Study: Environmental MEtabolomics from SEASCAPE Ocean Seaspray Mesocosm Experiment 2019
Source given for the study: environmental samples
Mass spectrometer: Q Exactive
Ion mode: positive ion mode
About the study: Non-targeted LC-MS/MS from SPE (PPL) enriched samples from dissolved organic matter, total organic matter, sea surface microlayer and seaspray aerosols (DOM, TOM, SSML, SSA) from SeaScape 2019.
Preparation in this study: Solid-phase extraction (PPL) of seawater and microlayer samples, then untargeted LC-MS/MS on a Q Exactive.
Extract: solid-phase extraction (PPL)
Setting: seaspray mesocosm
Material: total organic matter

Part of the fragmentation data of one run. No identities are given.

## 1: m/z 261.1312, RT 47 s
260.130; 1
260.165; 19
260.201; 12
261.075; 4
261.131; 100
261.165; 14
261.201; 7

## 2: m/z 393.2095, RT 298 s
392.190; 11
393.210; 100

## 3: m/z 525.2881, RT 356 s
524.286; 5
525.192; 6
525.227; 11
525.306; 100
525.387; 3

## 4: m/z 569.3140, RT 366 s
568.297; 2
569.202; 6
569.246; 13
569.334; 100

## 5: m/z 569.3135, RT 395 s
568.314; 5
569.203; 6
569.246; 13
569.334; 100
569.426; 4

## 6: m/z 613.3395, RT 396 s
612.346; 4
613.216; 6
613.264; 14
613.365; 100
613.463; 4

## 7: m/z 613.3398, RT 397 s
608.447; 100

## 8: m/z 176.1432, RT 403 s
120.081; 100
176.143; 40

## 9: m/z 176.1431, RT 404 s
120.081; 100
176.143; 39

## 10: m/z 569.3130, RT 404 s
568.313; 5
569.202; 6
569.246; 14
569.334; 100
569.425; 4

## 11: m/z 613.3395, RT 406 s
587.988; 100

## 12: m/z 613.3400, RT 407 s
612.348; 5
613.216; 6
613.263; 13
613.363; 100

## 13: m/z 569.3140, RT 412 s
569.202; 5
569.244; 10
569.332; 100

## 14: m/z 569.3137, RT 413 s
569.202; 5
569.245; 12
569.333; 100

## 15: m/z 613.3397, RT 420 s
612.343; 4
613.217; 6
613.264; 14
613.364; 100

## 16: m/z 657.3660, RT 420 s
657.229; 5
657.282; 15
657.394; 100

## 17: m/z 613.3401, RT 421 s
612.343; 4
613.214; 5
613.265; 17
613.365; 100
613.463; 4

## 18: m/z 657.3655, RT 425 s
656.375; 3
657.227; 6
657.283; 16
657.395; 100

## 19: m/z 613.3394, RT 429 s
612.343; 6
613.215; 5
613.264; 14
613.364; 100
613.464; 4

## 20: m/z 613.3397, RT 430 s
612.345; 2
613.216; 6
613.265; 16
613.366; 100
613.464; 5

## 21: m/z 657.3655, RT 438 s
206.471; 100

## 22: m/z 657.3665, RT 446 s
656.371; 4
657.228; 5
657.282; 15
657.392; 100

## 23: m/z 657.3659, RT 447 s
656.374; 3
657.227; 5
657.283; 17
657.394; 100
657.503; 4

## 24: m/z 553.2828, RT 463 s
552.280; 6
553.176; 6
553.215; 10
553.299; 100

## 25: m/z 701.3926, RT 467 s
701.241; 6
701.303; 19
701.427; 100
701.544; 5

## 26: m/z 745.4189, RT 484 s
745.324; 23
745.457; 100

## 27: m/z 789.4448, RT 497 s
789.343; 24
789.489; 100
789.625; 6

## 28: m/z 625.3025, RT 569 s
625.175; 6
625.227; 16
625.329; 100
625.430; 5

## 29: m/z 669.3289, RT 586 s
669.242; 13
669.355; 100

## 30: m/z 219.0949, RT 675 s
145.101; 2
159.080; 2
159.117; 2
173.096; 1
173.133; 1
177.091; 1
191.106; 1
201.091; 2
204.093; 1
219.095; 100

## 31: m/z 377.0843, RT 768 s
149.023; 100
187.113; 50
193.049; 83
215.108; 56
225.128; 45
229.123; 51
239.145; 46
253.160; 46
299.130; 46
299.167; 67

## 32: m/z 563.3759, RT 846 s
184.074; 94
193.049; 100

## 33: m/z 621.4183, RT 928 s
193.050; 100

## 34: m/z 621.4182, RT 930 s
621.290; 6
621.339; 11
621.439; 100

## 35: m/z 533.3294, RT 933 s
263.932; 100

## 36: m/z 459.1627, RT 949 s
107.086; 72
109.102; 81
121.101; 85
145.102; 75
149.024; 100
159.117; 75
161.097; 74
175.112; 87
193.051; 76
255.140; 75

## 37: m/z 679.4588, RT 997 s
283.165; 100

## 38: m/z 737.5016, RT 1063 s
104.107; 79
132.102; 35
184.072; 34
574.375; 100
576.406; 41

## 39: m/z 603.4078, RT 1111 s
561.294; 14
561.381; 100
562.384; 29

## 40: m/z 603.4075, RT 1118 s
429.282; 16
561.293; 11
561.380; 100
562.384; 28

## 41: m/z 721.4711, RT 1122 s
104.106; 58
149.024; 48
166.111; 45
184.073; 100

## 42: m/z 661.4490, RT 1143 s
68.993; 14
184.073; 41
619.425; 100
620.430; 41

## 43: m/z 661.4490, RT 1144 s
184.073; 36
619.325; 12
619.427; 100
620.429; 33

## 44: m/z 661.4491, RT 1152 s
184.073; 65
619.424; 100
620.409; 33
621.428; 12

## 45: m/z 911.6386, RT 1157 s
95.340; 97
180.577; 100

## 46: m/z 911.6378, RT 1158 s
102.096; 84
127.119; 83
152.863; 87
160.097; 84
215.196; 84
290.938; 81
377.792; 80
488.185; 89
517.008; 100
787.813; 95

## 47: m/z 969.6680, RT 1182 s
969.538; 38
969.742; 100

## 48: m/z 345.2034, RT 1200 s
81.070; 3
95.086; 2
121.101; 3
123.116; 2
135.081; 2
171.117; 2
175.113; 2
233.080; 2
295.243; 2
345.200; 100

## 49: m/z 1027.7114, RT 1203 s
283.210; 96
308.914; 84
341.205; 88
558.024; 79
583.868; 83
621.687; 84
797.642; 100
878.888; 83
915.284; 84
963.266; 85

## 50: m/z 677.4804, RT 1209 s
100.111; 50
107.085; 33
144.101; 31
157.101; 40
184.072; 84
269.225; 40
446.351; 100
453.451; 30
468.340; 41

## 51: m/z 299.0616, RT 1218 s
95.085; 100
239.178; 71
253.124; 74

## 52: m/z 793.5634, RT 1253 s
104.106; 81
145.866; 51
158.082; 68
184.073; 100
308.252; 52
359.820; 48
465.208; 48
495.089; 55
605.190; 53
672.099; 55

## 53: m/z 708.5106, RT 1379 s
144.102; 18
236.149; 100
428.333; 13
439.203; 17
446.346; 24
454.352; 10
472.362; 26
495.265; 66
498.378; 30
551.343; 10

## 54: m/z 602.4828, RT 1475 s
191.792; 4
241.892; 4
348.249; 20
362.266; 100
382.371; 4
459.452; 4
470.880; 4
582.906; 5
594.922; 5

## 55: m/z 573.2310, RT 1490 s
168.954; 1
198.964; 5
210.964; 1
228.976; 2
270.986; 42
271.989; 3
273.179; 1
288.996; 5
345.023; 10
573.232; 100

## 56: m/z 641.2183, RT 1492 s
95.085; 4
141.916; 5
146.982; 7
270.987; 14
296.746; 4
415.193; 4
504.723; 5
573.161; 12
573.252; 100
630.718; 4
